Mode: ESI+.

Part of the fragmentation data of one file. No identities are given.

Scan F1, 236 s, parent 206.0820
206.0821 100

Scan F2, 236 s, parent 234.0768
234.0773 100

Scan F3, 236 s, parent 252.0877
252.0890 100

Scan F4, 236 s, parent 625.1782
625.1783 100

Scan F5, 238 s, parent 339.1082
339.1100 100

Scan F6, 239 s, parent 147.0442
147.0450 100

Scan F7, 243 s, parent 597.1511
597.1469 100

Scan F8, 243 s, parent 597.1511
303.0514 100
465.1047 3
597.1471 3

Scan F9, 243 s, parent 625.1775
625.1783 100

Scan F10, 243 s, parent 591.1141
591.1150 100

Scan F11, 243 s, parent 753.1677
753.1691 100

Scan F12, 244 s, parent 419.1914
419.1939 100

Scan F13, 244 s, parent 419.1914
209.1537 100
191.1440 73
149.0962 49
173.1314 44
119.0857 41
133.1013 38
283.1542 38
137.0961 37
107.0856 36
149.1312 34
131.0850 33
401.1829 33
237.1510 32

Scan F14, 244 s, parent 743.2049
743.2059 100

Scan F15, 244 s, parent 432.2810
432.2808 100

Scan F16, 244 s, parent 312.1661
73.0284 100
239.1487 49

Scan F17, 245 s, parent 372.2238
372.2240 100

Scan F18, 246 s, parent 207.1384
207.1393 100

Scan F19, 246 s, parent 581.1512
581.1523 100

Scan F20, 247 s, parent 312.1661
54.0095 100
68.0123 15
312.1662 13
227.1754 5

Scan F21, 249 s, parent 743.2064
743.2096 100

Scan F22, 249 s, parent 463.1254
463.1252 100

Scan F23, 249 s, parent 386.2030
386.2028 100

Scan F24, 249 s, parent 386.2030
386.2303 100

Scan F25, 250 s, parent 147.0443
147.0447 100

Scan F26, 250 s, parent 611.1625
611.1633 100

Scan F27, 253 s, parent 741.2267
741.2256 100

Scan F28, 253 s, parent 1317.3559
1317.3624 100

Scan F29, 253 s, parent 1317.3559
1317.3629 100
1029.2749 21
1001.2429 14
883.2365 12
1155.3070 11
909.2504 5
1181.3094 4
1163.2980 4
595.1470 3
867.2186 3
1003.2586 3
895.2366 3
715.1703 3
713.1545 2

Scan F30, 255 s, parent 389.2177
389.2190 100

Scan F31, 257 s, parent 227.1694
227.1658 100

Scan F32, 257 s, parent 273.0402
273.0403 100

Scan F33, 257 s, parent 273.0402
273.0403 100
227.0351 14
137.0231 14

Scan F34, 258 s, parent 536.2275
308.0930 100
179.0487 44
518.2191 38
211.1335 30
281.0525 30
536.2325 25
162.0222 22

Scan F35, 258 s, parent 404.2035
404.2058 100

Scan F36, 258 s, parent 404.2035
404.2060 100
200.0673 40
128.0453 27
154.0613 22
218.0783 16
182.0555 11

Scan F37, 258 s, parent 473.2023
473.2023 100

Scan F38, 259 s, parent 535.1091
535.1083 100

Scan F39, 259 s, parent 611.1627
611.1627 100

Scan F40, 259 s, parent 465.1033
465.1059 100

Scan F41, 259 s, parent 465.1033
303.0511 100

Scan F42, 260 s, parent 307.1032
307.1042 100

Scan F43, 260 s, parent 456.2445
439.2190 100
411.2244 83

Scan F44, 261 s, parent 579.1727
579.1722 100

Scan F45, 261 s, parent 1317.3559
1317.3564 100

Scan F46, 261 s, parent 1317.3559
1029.2723 100
1317.3595 56
867.2177 15
595.1470 13
715.1688 3
621.1624 3
731.1643 2
273.0770 2
883.2350 2
433.0933 1
1155.3036 1
757.1978 1
705.1627 1
1030.2794 1

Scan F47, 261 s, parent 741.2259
741.2263 100

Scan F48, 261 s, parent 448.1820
448.1840 100

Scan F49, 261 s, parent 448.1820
145.0514 100
129.0194 93
85.0293 87
448.1869 85
111.0084 65
163.0627 56
127.0401 53

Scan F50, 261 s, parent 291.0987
291.0988 100

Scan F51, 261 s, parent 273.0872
273.0879 100

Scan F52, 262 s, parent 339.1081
339.1081 100

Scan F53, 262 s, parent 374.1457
374.1457 100

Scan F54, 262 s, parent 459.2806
459.2867 100
133.0856 73
89.0601 70

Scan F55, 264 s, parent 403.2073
403.2091 100

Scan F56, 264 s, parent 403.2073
403.2084 100
133.0609 78
385.2003 67
322.1678 27
304.1547 25
217.1221 23
368.1734 22
147.1178 21
87.0546 20

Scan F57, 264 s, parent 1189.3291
1189.3354 100

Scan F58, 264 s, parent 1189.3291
449.1108 100
595.1697 67
303.0522 47
1189.3347 6
741.2270 2
129.0546 2

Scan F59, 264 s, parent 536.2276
536.2277 100

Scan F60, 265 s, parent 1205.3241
303.0519 100
611.1655 63
449.1100 32
465.1058 29
595.1702 23
1205.3301 4
757.2264 2
129.0551 1
147.0655 1

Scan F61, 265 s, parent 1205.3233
611.1662 100
595.1680 35
612.1676 23
596.1728 9
449.1094 7
1205.3245 6
613.1693 6
303.0514 5
54.0093 4
465.1041 3
403.2086 3
597.1735 2
1189.3286 2
450.1134 1

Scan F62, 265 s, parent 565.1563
565.1562 100

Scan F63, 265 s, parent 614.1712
304.0551 100
305.0562 78
303.0515 64
306.0603 62
614.1713 18
468.1158 16

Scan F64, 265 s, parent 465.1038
465.1058 100

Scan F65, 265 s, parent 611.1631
611.1656 100

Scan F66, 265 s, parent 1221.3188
1221.3300 100

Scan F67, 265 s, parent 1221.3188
303.0528 100
611.1663 80
465.1065 35
1221.3344 4
449.1099 3
612.1679 1

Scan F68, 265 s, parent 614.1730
611.1656 100
612.1675 22
303.0516 4
54.0095 4
465.1040 3
433.1139 1
614.1720 1

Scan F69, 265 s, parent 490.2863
473.2619 100
490.2857 100

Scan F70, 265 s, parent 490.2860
54.0094 100
471.1865 20
433.1136 17
223.1333 17
416.2496 15
68.0122 15
490.2861 12
386.2284 10
453.1761 10
374.1455 10
460.2739 8
447.1282 7
449.1082 6
399.2241 6

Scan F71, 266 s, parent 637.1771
637.1780 100

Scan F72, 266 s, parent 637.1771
475.1240 100
283.0600 69
349.0712 59
637.1819 56
397.0930 17
379.0828 15
367.0822 12

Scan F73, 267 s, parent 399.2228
54.0095 100
399.2231 23
68.0123 15
291.0979 9
209.1541 8
227.1724 8
211.1696 6
395.1602 5

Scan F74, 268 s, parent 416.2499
416.2498 100

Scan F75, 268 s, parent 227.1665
54.0091 100
227.1659 26
68.0119 14
146.0600 7
223.1330 5

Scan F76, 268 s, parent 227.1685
100.1130 100

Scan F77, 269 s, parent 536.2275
536.2274 100

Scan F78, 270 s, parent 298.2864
298.2870 100

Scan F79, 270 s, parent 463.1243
463.1244 100

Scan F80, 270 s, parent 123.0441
123.0445 100

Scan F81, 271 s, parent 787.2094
787.2098 100

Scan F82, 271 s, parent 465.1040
465.1045 100

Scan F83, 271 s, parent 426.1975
426.1976 100

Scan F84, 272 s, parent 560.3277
54.0094 100
356.1924 40
287.0560 24
430.2286 20
560.3280 17
68.0122 15
303.0506 14
480.2227 13
449.1080 13
435.0923 11
177.0546 10
416.2491 9
357.1954 6
361.1465 6

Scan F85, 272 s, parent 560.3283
543.3021 100
560.3301 48

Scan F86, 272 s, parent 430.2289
430.2296 100

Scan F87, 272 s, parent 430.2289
430.2295 100
73.0286 92
385.2075 78
103.0390 59

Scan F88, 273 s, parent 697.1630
697.1627 100

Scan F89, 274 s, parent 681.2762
681.2780 100

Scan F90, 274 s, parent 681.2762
319.1297 100
301.1185 77
337.1401 49
259.1082 45
681.2775 23
663.2677 18
204.0653 9
313.1191 8
345.1441 6
645.2561 5
273.1247 5

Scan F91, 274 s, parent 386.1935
152.0458 100
200.0675 85
154.0617 44
386.1966 16
182.0569 15
